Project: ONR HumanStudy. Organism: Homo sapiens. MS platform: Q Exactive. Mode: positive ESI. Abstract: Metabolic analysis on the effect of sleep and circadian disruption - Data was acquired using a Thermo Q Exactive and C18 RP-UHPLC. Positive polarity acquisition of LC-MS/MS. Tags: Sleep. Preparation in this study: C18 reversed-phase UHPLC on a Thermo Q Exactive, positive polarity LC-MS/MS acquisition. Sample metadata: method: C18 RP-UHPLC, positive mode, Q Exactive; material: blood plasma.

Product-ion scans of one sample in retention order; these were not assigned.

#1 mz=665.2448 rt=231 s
73.029|4
101.023|14
136.077|6
160.078|7
162.057|14
172.078|20
184.073|14
187.086|20
188.071|94
189.074|11
189.105|7
205.097|23
215.085|12
229.096|18
232.088|14
233.091|50
234.098|6
253.098|5
269.096|18
287.140|4
291.102|12
297.090|6
315.062|7
315.101|90
315.138|100
316.105|19
316.142|17
333.107|23
341.112|10
425.143|6
443.144|25
444.156|9
467.218|7
511.198|29
512.199|14
529.206|15

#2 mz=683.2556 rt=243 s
148.077|17
162.057|13
162.093|9
164.096|9
172.075|31
187.089|15
188.071|29
190.086|29
191.085|15
199.089|14
205.100|15
207.114|8
215.082|29
229.097|19
230.106|8
231.112|28
233.094|8
255.115|9
269.096|10
271.112|21
299.106|20
299.143|12
300.110|9
300.146|17
313.122|11
315.102|100
315.137|30
316.105|23
317.113|31
333.144|33
341.119|14
467.215|10
511.198|41
512.211|15
529.209|28
530.219|9

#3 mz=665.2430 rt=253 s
73.029|4
101.024|20
160.077|8
162.056|15
184.074|36
187.088|5
188.070|81
189.076|5
205.099|14
215.085|7
220.154|5
231.115|5
232.086|9
233.092|40
269.094|17
287.143|4
291.100|7
315.101|100
315.138|80
316.104|16
316.140|18
333.113|24
383.843|5
529.217|17
591.511|5

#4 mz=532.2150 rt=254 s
56.966|6
62.061|4
81.070|8
86.097|4
95.086|4
109.102|4
123.118|4
154.932|26
162.078|4
172.943|100
184.076|24
190.954|87
195.959|91
202.110|6
208.966|4
213.969|79
215.182|4
218.977|6
345.421|4
347.192|6
357.285|18
365.206|13
409.141|4
427.146|32
428.154|6
445.157|32
446.168|6
486.190|14

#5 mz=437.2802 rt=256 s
81.071|4
123.118|5
140.084|5
188.070|25
202.110|6
205.097|12
233.168|6
233.190|100
234.193|18

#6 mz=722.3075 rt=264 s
135.082|14
147.046|5
174.055|100
175.061|12
184.073|28
722.316|10

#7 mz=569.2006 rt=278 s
84.081|4
140.070|16
184.073|28
202.109|4
252.089|9
253.094|28
265.099|16
279.073|27
286.143|17
336.111|6
339.094|31
340.102|4
364.106|5
365.068|5
365.110|98
366.114|29
407.070|6
407.121|100
408.124|24
569.199|24

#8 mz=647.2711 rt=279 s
115.039|7
148.077|4
184.074|12
190.089|6
255.112|6
262.252|11
264.268|9
271.148|5
299.106|6
299.138|100
300.141|18
315.102|4
441.164|6
443.189|5

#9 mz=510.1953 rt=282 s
86.096|5
104.107|29
135.080|66
136.023|6
136.086|7
152.018|5
164.016|14
184.073|29
208.043|100
209.046|13
209.117|82
210.120|11

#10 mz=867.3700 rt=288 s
437.193|73
438.197|18
453.178|100
454.170|28
455.167|6

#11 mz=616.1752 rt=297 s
86.097|2
104.107|3
184.073|10
498.151|8
499.150|3
557.163|39
558.166|19
559.180|2
616.176|100

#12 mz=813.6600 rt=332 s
86.096|11
125.000|5
184.073|100
185.077|10

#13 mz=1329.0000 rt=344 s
81.070|4
86.096|33
95.086|5
146.982|70
184.073|100
185.077|8
625.519|7
808.583|7

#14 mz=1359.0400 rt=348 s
86.096|22
146.982|38
184.073|100
185.077|6

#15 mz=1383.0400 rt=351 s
86.096|27
146.982|53
184.073|100
185.077|9
625.515|7
808.581|4

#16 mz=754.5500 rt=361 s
86.096|17
125.000|4
146.982|12
184.073|100
185.077|4

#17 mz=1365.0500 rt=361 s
57.070|4
86.096|21
146.982|30
184.073|100
185.077|7

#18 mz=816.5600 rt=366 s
86.096|14
125.000|4
184.073|100
185.077|11

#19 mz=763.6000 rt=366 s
86.096|12
125.000|5
184.073|100
185.077|28
186.078|15

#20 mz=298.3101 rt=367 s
55.055|13
57.070|26
60.045|7
67.055|9
69.070|24
70.065|10
71.086|23
81.070|21
83.086|29
84.081|10
85.101|11
93.071|3
95.085|23
97.101|23
109.101|13
111.118|8
119.087|5
121.102|3
123.118|7
133.103|6
135.118|2
137.134|2
141.129|5
147.119|5
149.133|2
151.114|2
155.145|7
161.134|6
163.149|2
245.230|6
256.267|7
257.269|2
258.279|11
263.240|6
280.303|2
298.314|100

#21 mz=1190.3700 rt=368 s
86.096|23
125.000|4
146.982|25
184.073|100
185.077|5

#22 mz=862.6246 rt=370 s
86.096|8
146.984|4
184.073|44
252.268|11
264.242|5
264.268|100
265.271|19
282.278|9
502.507|4
520.509|13
521.522|5

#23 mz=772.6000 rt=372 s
60.081|4
86.096|16
125.000|4
139.015|4
184.073|100
185.077|6
198.089|33

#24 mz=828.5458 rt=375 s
86.096|27
125.000|6
146.982|30
184.073|100
185.077|6
645.487|6

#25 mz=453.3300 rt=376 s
187.040|100
188.043|12
453.334|23

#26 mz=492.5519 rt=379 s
187.036|100
453.334|51
492.550|26

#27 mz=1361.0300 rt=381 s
57.071|5
81.071|4
86.096|36
146.982|100
184.073|40
599.507|5
782.580|4

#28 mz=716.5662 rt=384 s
86.096|7
184.073|87
252.268|15
264.268|100
265.271|21
282.278|7
518.493|14
519.495|6
536.504|7

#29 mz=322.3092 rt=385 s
54.984|1
87.044|1
91.929|1
92.079|1
133.980|1
322.310|100

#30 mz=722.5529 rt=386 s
86.097|5
146.984|3
184.073|32
185.080|3
186.080|2
203.055|2
540.487|4
722.554|100
